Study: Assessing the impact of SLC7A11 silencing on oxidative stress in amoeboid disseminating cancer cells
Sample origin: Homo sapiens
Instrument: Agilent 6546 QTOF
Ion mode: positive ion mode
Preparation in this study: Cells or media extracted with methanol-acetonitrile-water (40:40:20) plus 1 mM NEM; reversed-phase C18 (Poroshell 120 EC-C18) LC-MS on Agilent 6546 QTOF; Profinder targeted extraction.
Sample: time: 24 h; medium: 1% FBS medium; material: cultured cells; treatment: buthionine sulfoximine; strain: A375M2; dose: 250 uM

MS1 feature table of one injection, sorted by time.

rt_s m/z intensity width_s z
1086 300.288 1.1e4 8 1
1086 322.270 5.4e3 10 -
1087 534.417 6.8e3 24 -
1088 914.518 2.2e4 5 1
1088 897.492 9.6e3 5 1
1088 249.182 8.8e3 7 -
1088 198.184 7.6e3 6 -
1088 539.243 6.6e3 9 1
1088 135.116 5.2e3 21 -
1088 935.447 5.2e3 5 -
1088 534.289 4.9e3 7 -
1089 525.228 1.2e4 14 1
1089 381.260 1.1e4 9 1
1089 520.272 7.7e3 13 1
1089 471.232 4.8e3 9 -
1090 367.129 6.1e3 8 -
1090 765.958 4.5e3 19 -
1091 576.463 2.4e4 85 -
1091 520.248 1.4e4 5 1
1091 113.059 1.1e4 14 -
1091 431.225 5.8e3 12 -
1091 324.361 5.4e3 16 -
1091 604.500 4.6e3 8 -
1092 341.194 2.3e4 5 1
1092 451.171 1.3e4 5 -
1092 225.110 1.2e4 5 -
1092 430.241 1.2e4 5 1
1093 395.204 9.7e3 6 -
1093 171.100 8.0e3 7 -
1093 572.362 7.5e3 62 -
1093 268.298 7.0e3 6 -
1094 495.218 1.4e4 7 1
1094 478.320 7.2e3 4 -
1094 137.095 5.5e3 8 -
1095 209.152 1.3e4 8 -
1095 298.199 9.1e3 5 -
1095 490.262 8.3e3 6 1
1095 357.145 6.5e3 14 -
1095 604.493 5.2e3 50 -
1095 343.130 4.7e3 5 -
